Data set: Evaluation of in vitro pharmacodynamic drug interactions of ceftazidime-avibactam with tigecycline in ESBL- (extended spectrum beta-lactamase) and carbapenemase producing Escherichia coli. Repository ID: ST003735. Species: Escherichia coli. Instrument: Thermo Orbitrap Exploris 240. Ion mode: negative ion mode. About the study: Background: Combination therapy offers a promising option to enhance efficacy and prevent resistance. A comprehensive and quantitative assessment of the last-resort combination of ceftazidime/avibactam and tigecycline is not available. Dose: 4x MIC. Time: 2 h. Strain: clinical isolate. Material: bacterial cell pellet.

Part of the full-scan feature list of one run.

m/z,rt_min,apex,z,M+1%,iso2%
255.2419,2.00,5.8e4,-,-,-
150.0674,2.00,5.5e4,-,-,-
136.0518,2.00,5.2e4,-,-,-
134.0725,2.00,5.1e4,-,-,-
124.0517,2.01,1.4e5,-,-,-
157.0521,2.01,9.3e4,-,-,-
133.0521,2.01,8.8e4,-,-,-
171.0679,2.01,8.7e4,-,-,-
131.0365,2.01,7.6e4,-,-,-
171.8320,2.01,5.8e4,-,-,-
105.0459,2.01,5.3e4,-,-,-
239.2018,2.02,1.2e5,-,-,-
279.2330,2.02,8.7e4,-,-,-
156.9124,2.02,4.6e4,-,-,-
343.2130,2.03,7.4e4,-,-,-
270.2521,2.03,7.0e4,-,-,-
257.1507,2.03,4.7e4,-,-,-
690.5067,2.04,4.3e5,-,-,-
289.1229,2.04,8.6e4,-,-,-
625.5797,2.04,7.0e4,-,-,-
695.4759,2.04,5.7e4,-,-,-
295.1826,2.04,5.0e4,-,-,-
338.1612,2.05,6.9e4,-,-,-
227.0927,2.05,6.5e4,-,-,-
61.9884,2.06,1.9e6,-,-,-
141.0171,2.06,1.2e6,-,-,-
352.1188,2.06,4.4e4,-,-,-
132.8680,2.07,8.8e5,-,-,-
257.2401,2.07,1.0e5,-,-,-
721.5014,2.07,8.7e4,-,-,-
135.0453,2.07,7.6e4,-,-,-
171.8318,2.07,5.9e4,-,-,-
242.2208,2.08,8.8e4,-,-,-
277.1559,2.08,5.4e4,-,-,-
73.0295,2.09,1.8e6,-,-,-
109.0408,2.09,3.2e5,-,-,-
132.0569,2.09,1.9e5,-,-,-
145.0521,2.09,1.9e5,-,-,-
107.0364,2.09,1.8e5,-,-,-
107.0445,2.09,1.5e5,-,-,-
120.0569,2.09,1.1e5,-,-,-
92.0255,2.09,1.1e5,-,-,-
130.0412,2.09,1.1e5,-,-,-
159.0677,2.09,1.1e5,-,-,-
118.0412,2.09,1.0e5,-,-,-
255.2244,2.09,1.0e5,-,-,-
123.0565,2.09,9.7e4,-,-,-
121.0521,2.09,7.1e4,-,-,-
134.0361,2.09,6.1e4,-,-,-
138.0674,2.09,5.6e4,-,-,-
410.1171,2.09,5.4e4,-,-,-
144.0748,2.09,5.0e4,-,-,-
61.9884,2.10,2.0e6,-,-,-
148.0630,2.10,8.0e4,-,-,-
157.1235,2.11,1.5e6,-,-,-
268.2364,2.11,2.4e5,-,-,-
225.1861,2.11,1.1e5,-,-,-
623.5730,2.12,6.0e5,-,-,-
143.0715,2.13,5.7e5,-,-,-
61.0181,2.14,2.3e6,-,-,-
652.6078,2.14,1.2e5,-,-,-
271.1300,2.14,5.2e4,-,-,-
65.0146,2.15,1.0e6,-,-,-
390.1807,2.15,3.9e5,1,24,34
163.9084,2.15,8.3e4,-,-,-
66.0098,2.15,8.1e4,-,-,-
65.9986,2.15,7.6e4,-,-,-
211.0977,2.15,6.3e4,-,-,-
343.1766,2.15,6.2e4,-,-,-
222.1582,2.15,4.9e4,-,-,-
299.1865,2.15,4.6e4,-,-,-
354.2039,2.16,4.3e5,1,18,-
417.1996,2.16,3.9e5,1,15,-
609.5573,2.16,9.1e4,-,-,-
171.8320,2.16,7.8e4,-,-,-
651.6043,2.17,2.7e5,-,-,-
124.9915,2.17,1.7e5,-,-,-
134.8662,2.18,2.7e5,-,-,-
171.8318,2.19,6.7e4,-,-,-
283.2558,2.19,6.2e4,-,-,-
61.9884,2.21,2.1e6,-,-,-
179.0383,2.21,1.5e5,-,-,-
165.0228,2.21,1.1e5,-,-,-
248.0802,2.22,6.0e4,2,31,-
263.1402,2.22,5.5e4,-,-,-
151.0402,2.22,4.5e4,-,-,-
134.0473,2.23,1.0e6,-,-,-
624.5765,2.23,2.6e5,-,-,-
255.2247,2.23,8.7e4,-,-,-
83.0251,2.24,9.8e5,-,-,-
109.0408,2.24,3.8e5,-,-,-
91.0302,2.24,2.6e5,-,-,-
145.0521,2.24,2.5e5,-,-,-
107.0364,2.24,2.3e5,-,-,-
124.0517,2.24,2.1e5,-,-,-
107.0445,2.24,1.7e5,-,-,-
132.0568,2.24,1.7e5,-,-,-
92.0255,2.24,1.6e5,-,-,-
171.0678,2.24,1.5e5,-,-,-
120.0568,2.24,1.5e5,-,-,-
